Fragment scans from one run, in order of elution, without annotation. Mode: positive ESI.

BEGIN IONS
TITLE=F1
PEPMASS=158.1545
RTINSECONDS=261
102.0819 6
105.0292 6
122.1005 3
142.9708 5
153.9781 5
158.1576 100
END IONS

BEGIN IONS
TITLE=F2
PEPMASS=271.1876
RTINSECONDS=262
193.0414 65
194.8561 26
211.1227 78
237.1527 100
251.2024 91
266.9654 26
END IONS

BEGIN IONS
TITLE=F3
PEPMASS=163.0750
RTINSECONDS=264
105.0324 13
163.0753 100
END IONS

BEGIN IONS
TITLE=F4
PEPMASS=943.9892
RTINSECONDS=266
185.1198 30
185.1376 20
236.1278 13
249.1019 22
259.0088 8
293.0458 23
298.9864 19
308.7670 28
315.1182 15
315.1918 14
320.0770 18
325.1988 22
337.0784 35
337.1073 24
351.3168 8
372.7025 21
436.9166 16
478.8291 14
484.6533 20
536.5427 14
546.7421 9
565.9680 15
595.1978 12
680.4828 6
687.2750 16
690.6761 19
760.9181 13
843.4554 16
889.0808 11
895.1017 11
941.5052 20
941.9993 10
944.0012 100
END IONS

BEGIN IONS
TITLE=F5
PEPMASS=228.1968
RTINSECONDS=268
96.0833 33
111.0997 25
113.0150 23
135.0752 14
149.0647 100
150.0603 44
181.0741 26
183.0913 34
191.1473 46
192.1875 27
208.0344 28
211.0926 83
212.1724 25
224.1477 12
226.1528 23
END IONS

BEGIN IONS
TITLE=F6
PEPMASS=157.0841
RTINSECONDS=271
101.0579 64
106.9485 93
157.0807 100
END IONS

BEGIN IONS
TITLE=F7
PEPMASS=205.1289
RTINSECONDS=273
105.0333 100
146.0905 58
163.1381 17
189.1098 38
END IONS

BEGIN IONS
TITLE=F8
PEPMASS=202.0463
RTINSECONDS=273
87.8960 5
123.1209 15
167.1131 13
173.7953 5
175.0994 15
202.0454 100
END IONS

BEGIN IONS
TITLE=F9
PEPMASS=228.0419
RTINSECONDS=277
105.0164 10
148.9995 9
149.0470 6
167.1319 14
209.1604 22
211.0941 9
212.1004 20
215.0339 10
228.0452 100
END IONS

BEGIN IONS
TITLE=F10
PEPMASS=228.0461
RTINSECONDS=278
98.0663 15
105.0369 28
145.0042 13
149.0303 24
163.1124 20
169.0523 14
173.1133 19
173.2189 5
203.0410 15
211.0942 26
211.1300 10
228.0423 100
END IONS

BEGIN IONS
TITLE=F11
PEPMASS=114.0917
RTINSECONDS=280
97.0227 22
114.0919 100
END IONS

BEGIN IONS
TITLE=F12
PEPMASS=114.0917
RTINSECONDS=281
113.0745 18
113.9684 23
114.0932 100
END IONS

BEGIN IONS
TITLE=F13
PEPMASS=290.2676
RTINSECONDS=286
114.0979 19
118.0886 15
173.0130 6
190.8890 16
191.1767 20
213.1058 11
231.1373 16
242.2128 25
242.2518 62
290.2642 100
END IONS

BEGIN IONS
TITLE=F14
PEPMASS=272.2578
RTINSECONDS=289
233.0831 18
238.7773 13
254.1633 8
254.2413 100
254.7337 3
255.2019 18
255.2575 17
256.2619 13
270.1474 9
END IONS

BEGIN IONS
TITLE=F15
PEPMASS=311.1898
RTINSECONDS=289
85.0991 14
151.0734 16
153.0518 12
163.0690 16
168.1342 15
181.0392 21
192.1167 21
193.0749 15
203.0766 5
209.1181 100
210.0934 15
210.1171 11
219.0955 12
233.0275 10
237.0330 16
237.0833 13
237.1111 84
237.9069 7
238.1199 12
255.1253 65
256.0997 10
275.1932 16
277.2052 6
279.0442 15
279.2469 12
291.2361 12
293.1713 29
294.2287 15
END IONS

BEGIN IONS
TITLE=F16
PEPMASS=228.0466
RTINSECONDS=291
149.0381 15
149.0618 49
171.1301 19
193.1560 12
211.0900 9
212.0043 3
224.9193 13
228.0480 100
END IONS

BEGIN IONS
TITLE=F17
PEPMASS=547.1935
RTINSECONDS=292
233.0751 10
236.0900 3
268.1332 2
269.0747 3
283.0737 2
298.3546 3
337.0399 10
337.1062 100
338.0675 4
338.1116 23
339.1191 7
340.0850 2
371.2030 3
419.1430 3
441.2915 3
END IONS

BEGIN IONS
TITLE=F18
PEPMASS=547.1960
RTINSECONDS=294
233.0755 19
234.0874 3
235.1365 3
315.1906 2
337.0261 4
337.1051 100
338.1088 25
339.1111 5
365.0691 2
526.8517 2
END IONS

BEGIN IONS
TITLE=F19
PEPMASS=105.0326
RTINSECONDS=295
105.0198 28
105.0352 100
END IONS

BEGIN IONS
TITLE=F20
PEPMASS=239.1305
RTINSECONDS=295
95.0854 14
124.0536 21
154.9716 37
163.0343 5
163.0758 100
164.0726 23
178.1254 9
181.1245 15
END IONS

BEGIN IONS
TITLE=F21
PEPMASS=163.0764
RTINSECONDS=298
105.0333 36
105.1055 3
106.0362 13
147.0679 10
163.0777 100
END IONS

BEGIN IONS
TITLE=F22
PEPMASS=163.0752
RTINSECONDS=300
105.0322 100
111.1099 3
END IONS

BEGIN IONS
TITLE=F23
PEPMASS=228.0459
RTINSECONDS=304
121.1064 15
143.1031 10
149.0523 29
211.0892 11
211.1729 18
212.0953 13
228.0429 100
END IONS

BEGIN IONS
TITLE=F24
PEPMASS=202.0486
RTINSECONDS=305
95.0208 100
153.9124 37
185.1548 82
END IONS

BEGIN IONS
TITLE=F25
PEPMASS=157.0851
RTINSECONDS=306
115.9567 16
141.0465 15
157.0851 100
END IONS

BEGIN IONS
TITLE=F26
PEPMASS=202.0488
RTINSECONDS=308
185.1529 11
186.1529 19
202.0485 100
END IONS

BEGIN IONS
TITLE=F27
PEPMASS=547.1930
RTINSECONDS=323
131.0728 2
229.9294 3
233.0466 3
233.0770 29
234.0747 3
337.1041 100
337.7349 3
337.9985 2
338.0197 2
338.0566 8
338.1097 12
407.0486 3
END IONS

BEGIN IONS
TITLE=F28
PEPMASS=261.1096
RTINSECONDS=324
157.0926 11
242.2231 8
243.1549 19
245.2309 8
259.1391 7
261.1061 100
END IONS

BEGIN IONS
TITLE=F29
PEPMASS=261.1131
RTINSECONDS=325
190.1388 11
197.0005 10
247.0901 16
255.0733 14
259.1756 8
261.1164 100
END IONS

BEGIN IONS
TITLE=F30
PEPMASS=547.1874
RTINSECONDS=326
113.1339 5
115.9637 5
176.0541 3
204.9292 3
230.1946 5
233.0780 12
233.1180 4
247.1996 2
277.0341 4
281.1227 3
336.9408 4
337.1040 100
337.3928 3
338.0404 4
338.1136 13
339.1066 5
539.2077 3
543.9678 2
END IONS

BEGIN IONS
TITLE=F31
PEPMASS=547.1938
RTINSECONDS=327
117.0694 4
149.0243 3
221.0797 3
229.9159 3
233.0790 16
235.0794 4
335.2000 3
336.8962 2
336.9947 2
337.0335 3
337.1042 100
338.0268 3
338.1071 11
339.0859 5
339.1185 2
END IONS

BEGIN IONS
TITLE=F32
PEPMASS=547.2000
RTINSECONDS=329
216.9359 3
233.0811 22
234.0035 4
234.0873 2
275.0283 3
335.2050 2
337.1068 100
338.1065 23
368.2602 3
379.1689 2
509.0207 3
537.0536 3
END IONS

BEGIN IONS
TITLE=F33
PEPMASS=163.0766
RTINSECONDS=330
105.0305 26
131.0182 3
163.0726 100
END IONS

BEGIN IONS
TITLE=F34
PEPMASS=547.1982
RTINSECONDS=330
231.0609 2
233.0780 15
234.0427 4
321.9125 4
330.3048 3
337.1045 100
338.1149 21
339.0694 3
339.1163 5
393.1914 3
397.1567 2
441.0402 3
END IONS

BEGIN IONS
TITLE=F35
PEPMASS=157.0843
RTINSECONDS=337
90.9678 32
128.1047 25
157.0853 100
END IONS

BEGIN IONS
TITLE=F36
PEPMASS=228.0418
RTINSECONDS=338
97.1075 11
99.0448 10
129.0915 16
141.0945 11
149.0271 14
149.0585 12
175.1465 11
200.9637 16
209.1654 6
209.1936 10
211.0938 16
211.1116 13
228.0432 100
END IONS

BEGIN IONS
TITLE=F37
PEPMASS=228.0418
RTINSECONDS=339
101.0471 34
106.0291 41
106.0895 15
113.0229 53
117.1531 12
121.0920 47
149.0586 87
150.0576 26
191.1440 11
211.0909 100
212.0988 25
END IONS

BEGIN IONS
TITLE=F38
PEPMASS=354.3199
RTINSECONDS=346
113.0404 17
153.1652 5
191.1478 14
215.0110 16
232.9113 19
267.2571 16
285.0620 10
286.2617 14
291.0823 7
309.1979 22
312.1113 14
313.2249 13
331.2667 25
331.3172 21
332.3199 16
332.8273 5
335.2979 23
337.2040 6
338.2647 11
349.3249 16
354.3198 100
END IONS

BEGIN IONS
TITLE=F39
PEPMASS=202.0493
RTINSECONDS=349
97.0480 6
145.0865 13
173.1077 19
202.0465 100
END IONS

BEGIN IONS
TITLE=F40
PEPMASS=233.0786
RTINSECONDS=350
179.1068 3
190.8254 2
199.0543 2
226.8630 3
233.0804 100
END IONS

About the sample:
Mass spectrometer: maXis
Method: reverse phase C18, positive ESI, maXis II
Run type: blank
Study: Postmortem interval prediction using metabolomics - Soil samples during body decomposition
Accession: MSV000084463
